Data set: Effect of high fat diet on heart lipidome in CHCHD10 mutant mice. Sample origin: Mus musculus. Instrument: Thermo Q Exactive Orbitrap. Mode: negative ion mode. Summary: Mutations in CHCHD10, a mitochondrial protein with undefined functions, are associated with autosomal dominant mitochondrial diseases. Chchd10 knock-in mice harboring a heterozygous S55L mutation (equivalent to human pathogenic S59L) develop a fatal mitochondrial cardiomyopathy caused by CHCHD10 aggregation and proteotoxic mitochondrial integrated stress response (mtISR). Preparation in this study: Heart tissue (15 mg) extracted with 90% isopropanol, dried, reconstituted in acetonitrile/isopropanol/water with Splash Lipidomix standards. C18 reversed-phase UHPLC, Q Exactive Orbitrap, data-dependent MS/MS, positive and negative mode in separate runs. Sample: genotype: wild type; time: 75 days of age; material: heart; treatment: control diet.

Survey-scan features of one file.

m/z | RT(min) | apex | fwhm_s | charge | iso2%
320.887 | 0.18 | 8.6e4 | 30 | - | -
214.880 | 0.23 | 5.3e4 | 19 | - | -
304.915 | 1.13 | 1.1e5 | 97 | 1 | -
242.944 | 1.45 | 5.2e4 | 90 | - | -
690.029 | 1.78 | 8.5e4 | 5 | 1 | -
696.046 | 1.78 | 6.2e4 | 7 | - | -
628.058 | 1.80 | 3.3e5 | 6 | - | -
806.134 | 1.80 | 9.6e4 | 5 | - | -
1151.374 | 1.80 | 8.6e4 | 6 | 1 | -
613.141 | 1.82 | 2.6e5 | 6 | 1 | -
827.269 | 1.82 | 2.2e5 | 6 | 1 | -
311.169 | 1.82 | 1.9e5 | 104 | 1 | -
325.185 | 1.82 | 1.8e5 | 104 | - | -
430.993 | 1.82 | 1.7e5 | 4 | - | -
1035.327 | 1.82 | 1.2e5 | 5 | - | -
989.322 | 1.82 | 1.1e5 | 6 | - | -
339.200 | 1.82 | 1.1e5 | 41 | 1 | -
629.136 | 1.82 | 8.0e4 | 6 | - | -
339.033 | 1.82 | 7.4e4 | 6 | - | -
432.017 | 1.82 | 6.6e4 | 5 | - | -
662.103 | 1.82 | 6.4e4 | 6 | - | -
507.083 | 1.82 | 5.3e4 | 5 | - | -
1197.380 | 1.82 | 4.8e4 | 5 | - | -
336.016 | 1.84 | 5.7e5 | 6 | 1 | -
665.215 | 1.84 | 5.0e5 | 6 | 1 | -
711.221 | 1.84 | 4.8e5 | 6 | 1 | 8
533.106 | 1.84 | 3.7e5 | 6 | 1 | -
231.932 | 1.84 | 3.0e5 | 4 | - | -
333.059 | 1.84 | 3.0e5 | 5 | - | -
572.115 | 1.84 | 2.9e5 | 5 | - | -
366.027 | 1.84 | 2.5e5 | 7 | - | -
560.081 | 1.84 | 2.4e5 | 6 | 1 | -
445.053 | 1.84 | 2.3e5 | 7 | - | -
405.074 | 1.84 | 2.1e5 | 4 | - | -
542.071 | 1.84 | 1.8e5 | 6 | - | -
353.048 | 1.84 | 1.6e5 | 5 | - | -
728.153 | 1.84 | 1.6e5 | 7 | 1 | -
571.131 | 1.84 | 1.5e5 | 5 | - | -
280.013 | 1.84 | 1.5e5 | 5 | - | -
611.139 | 1.84 | 1.3e5 | 6 | - | -
686.143 | 1.84 | 1.2e5 | 6 | - | -
595.142 | 1.84 | 9.3e4 | 5 | - | -
772.179 | 1.84 | 9.1e4 | 6 | 1 | -
369.043 | 1.84 | 8.5e4 | 5 | - | -
610.166 | 1.84 | 8.4e4 | 5 | - | -
618.086 | 1.84 | 7.8e4 | 6 | - | -
1566.965 | 1.84 | 7.7e4 | 15 | - | -
558.098 | 1.84 | 7.6e4 | 6 | - | -
1266.987 | 1.84 | 7.3e4 | 107 | - | -
297.154 | 1.84 | 7.0e4 | 103 | - | -
233.155 | 1.84 | 6.6e4 | 105 | - | -
448.965 | 1.84 | 6.1e4 | 6 | - | -
540.054 | 1.84 | 5.8e4 | 6 | - | -
362.876 | 1.84 | 5.7e4 | 7 | - | -
337.078 | 1.86 | 5.9e5 | 4 | - | -
362.051 | 1.86 | 5.1e5 | 7 | - | -
229.012 | 1.86 | 5.1e5 | 16 | - | -
298.070 | 1.86 | 4.8e5 | 14 | - | -
763.192 | 1.86 | 4.8e5 | 4 | - | -
325.108 | 1.86 | 3.4e5 | 6 | - | -
302.056 | 1.86 | 3.2e5 | 5 | - | -
289.033 | 1.86 | 3.1e5 | 8 | - | -
629.052 | 1.86 | 3.0e5 | 5 | 1 | -
323.029 | 1.86 | 3.0e5 | 6 | - | -
298.024 | 1.86 | 2.9e5 | 5 | - | -
253.050 | 1.86 | 2.5e5 | 5 | - | -
577.059 | 1.86 | 2.3e5 | 4 | - | -
308.099 | 1.86 | 2.2e5 | 6 | - | -
324.094 | 1.86 | 2.1e5 | 7 | - | -
239.035 | 1.86 | 2.1e5 | 5 | - | -
254.034 | 1.86 | 2.0e5 | 6 | - | -
270.028 | 1.86 | 1.9e5 | 7 | - | -
267.066 | 1.86 | 1.9e5 | 4 | - | -
541.034 | 1.86 | 1.5e5 | 5 | - | -
448.114 | 1.86 | 1.4e5 | 5 | - | -
582.192 | 1.86 | 1.3e5 | 5 | - | -
645.022 | 1.86 | 1.1e5 | 5 | - | -
322.045 | 1.86 | 9.7e4 | 8 | - | -
308.045 | 1.86 | 9.3e4 | 4 | - | -
300.049 | 1.86 | 8.4e4 | 6 | - | -
307.080 | 1.86 | 7.3e4 | 5 | - | -
779.209 | 1.86 | 6.6e4 | 6 | - | -
300.040 | 1.88 | 5.8e5 | 5 | - | -
220.040 | 1.88 | 4.7e5 | 7 | - | -
503.163 | 1.88 | 4.5e5 | 6 | 1 | -
225.100 | 1.88 | 2.7e5 | 7 | - | -
236.024 | 1.88 | 7.7e4 | 5 | - | -
293.177 | 1.88 | 7.6e4 | 105 | - | -
243.028 | 1.88 | 7.4e4 | 5 | - | -
290.173 | 1.88 | 4.8e4 | 5 | - | -
281.005 | 1.88 | 4.7e4 | 6 | - | -
414.044 | 1.90 | 4.2e5 | 6 | - | -
452.984 | 1.90 | 3.6e5 | 6 | - | -
327.010 | 1.90 | 3.1e5 | 9 | - | -
430.018 | 1.90 | 3.0e5 | 7 | - | -
342.984 | 1.90 | 2.9e5 | 7 | - | -
340.989 | 1.90 | 2.8e5 | 8 | - | -
633.129 | 1.90 | 2.7e5 | 6 | - | -
617.155 | 1.90 | 2.7e5 | 6 | - | -
242.080 | 1.90 | 2.2e5 | 13 | - | -
302.101 | 1.90 | 2.1e5 | 6 | - | -
437.010 | 1.90 | 1.7e5 | 6 | - | -
383.116 | 1.90 | 1.7e5 | 9 | - | -
468.958 | 1.90 | 1.6e5 | 5 | - | -
644.032 | 1.90 | 8.1e4 | 9 | - | -
357.998 | 1.90 | 6.8e4 | 8 | - | -
239.115 | 1.90 | 5.7e4 | 5 | - | -
341.109 | 1.92 | 5.3e5 | 9 | - | -
539.139 | 1.92 | 4.6e5 | 9 | 1 | 36
429.127 | 1.92 | 4.6e5 | 10 | - | -
332.956 | 1.92 | 2.7e5 | 8 | - | -
264.935 | 1.92 | 2.3e5 | 6 | - | -
280.909 | 1.92 | 2.3e5 | 5 | - | -
442.955 | 1.92 | 2.2e5 | 5 | - | -
316.982 | 1.92 | 2.2e5 | 8 | - | -
419.989 | 1.92 | 1.7e5 | 5 | - | -
254.906 | 1.92 | 1.4e5 | 5 | - | -
404.999 | 1.92 | 1.4e5 | 4 | - | -
343.125 | 1.92 | 1.3e5 | 9 | - | -
206.103 | 1.92 | 1.3e5 | 8 | - | -
328.059 | 1.92 | 1.0e5 | 6 | - | -
364.870 | 1.92 | 8.8e4 | 5 | - | -
214.049 | 1.92 | 8.6e4 | 7 | - | -
701.193 | 1.92 | 7.3e4 | 7 | - | -
373.972 | 1.92 | 6.7e4 | 12 | - | -
229.023 | 1.94 | 4.3e5 | 9 | - | -
487.179 | 1.94 | 3.4e5 | 6 | - | -
313.114 | 1.94 | 3.3e5 | 5 | - | -
343.944 | 1.94 | 2.4e5 | 6 | - | -
265.048 | 1.94 | 1.9e5 | 8 | - | -
241.961 | 1.94 | 1.8e5 | 6 | - | -
251.989 | 1.94 | 1.8e5 | 8 | - | -
257.935 | 1.94 | 1.8e5 | 5 | - | -
203.021 | 1.94 | 1.7e5 | 6 | - | -
465.104 | 1.94 | 1.4e5 | 6 | - | -
472.179 | 1.94 | 1.4e5 | 8 | - | -
258.062 | 1.94 | 1.2e5 | 6 | - | -
284.042 | 1.94 | 1.2e5 | 4 | - | -
456.149 | 1.94 | 1.2e5 | 8 | - | -
270.062 | 1.94 | 1.1e5 | 8 | - | -
624.053 | 1.94 | 1.1e5 | 6 | - | -
382.101 | 1.94 | 9.0e4 | 9 | - | -
355.944 | 1.94 | 7.9e4 | 5 | - | -
433.960 | 1.94 | 6.7e4 | 8 | - | -
267.006 | 1.94 | 6.4e4 | 8 | - | -
344.937 | 1.96 | 5.8e5 | 6 | - | -
214.024 | 1.96 | 5.8e5 | 9 | - | -
399.100 | 1.96 | 4.8e5 | 10 | - | -
298.114 | 1.96 | 4.7e5 | 8 | - | -
323.089 | 1.96 | 4.6e5 | 6 | - | -
628.177 | 1.96 | 4.3e5 | 7 | - | -
493.931 | 1.96 | 3.6e5 | 5 | - | -
418.870 | 1.96 | 3.4e5 | 6 | - | -
315.025 | 1.96 | 3.3e5 | 6 | - | -
359.918 | 1.96 | 3.2e5 | 7 | - | -
420.867 | 1.96 | 3.2e5 | 6 | - | -
428.898 | 1.96 | 3.1e5 | 6 | - | -
567.864 | 1.96 | 2.7e5 | 3 | - | -
581.841 | 1.96 | 2.7e5 | 3 | - | -
218.995 | 1.96 | 2.5e5 | 7 | - | -
404.931 | 1.96 | 2.5e5 | 5 | - | -
404.105 | 1.96 | 2.4e5 | 5 | - | -
349.889 | 1.96 | 2.3e5 | 6 | - | -
479.953 | 1.96 | 2.2e5 | 5 | - | -
444.982 | 1.96 | 2.1e5 | 6 | - | -
203.995 | 1.96 | 2.1e5 | 5 | - | -
267.963 | 1.96 | 2.0e5 | 8 | - | -
506.914 | 1.96 | 1.9e5 | 6 | - | -
565.867 | 1.96 | 1.9e5 | 3 | - | -
417.877 | 1.96 | 1.9e5 | 5 | - | -
352.122 | 1.96 | 1.9e5 | 6 | - | -
219.979 | 1.96 | 1.9e5 | 5 | - | -
327.030 | 1.96 | 1.8e5 | 7 | - | -
656.902 | 1.96 | 1.8e5 | 5 | - | -
365.991 | 1.96 | 1.8e5 | 6 | - | -
493.053 | 1.96 | 1.8e5 | 8 | - | -
522.889 | 1.96 | 1.7e5 | 6 | - | -
427.905 | 1.96 | 1.7e5 | 6 | - | -
495.926 | 1.96 | 1.7e5 | 5 | - | -
256.060 | 1.96 | 1.7e5 | 8 | - | -
412.924 | 1.96 | 1.6e5 | 5 | - | -
434.953 | 1.96 | 1.6e5 | 5 | - | -
375.892 | 1.96 | 1.6e5 | 6 | - | -
672.981 | 1.96 | 1.5e5 | 3 | - | -
214.033 | 1.96 | 1.4e5 | 8 | - | -
352.052 | 1.96 | 1.4e5 | 6 | - | -
529.937 | 1.96 | 1.4e5 | 5 | - | -
553.158 | 1.96 | 1.3e5 | 9 | - | -
310.030 | 1.96 | 1.2e5 | 7 | - | -
251.032 | 1.96 | 1.1e5 | 5 | - | -
381.965 | 1.96 | 1.1e5 | 6 | - | -
273.146 | 1.96 | 1.1e5 | 9 | - | -
290.035 | 1.96 | 1.1e5 | 9 | - | -
518.914 | 1.96 | 1.0e5 | 5 | - | -
468.140 | 1.96 | 6.6e4 | 8 | - | -
459.982 | 1.96 | 6.1e4 | 5 | - | -
379.102 | 1.96 | 5.9e4 | 12 | - | -
433.057 | 1.96 | 5.7e4 | 7 | - | -
325.032 | 1.98 | 5.7e5 | 8 | - | -
523.882 | 1.98 | 5.6e5 | 5 | - | -
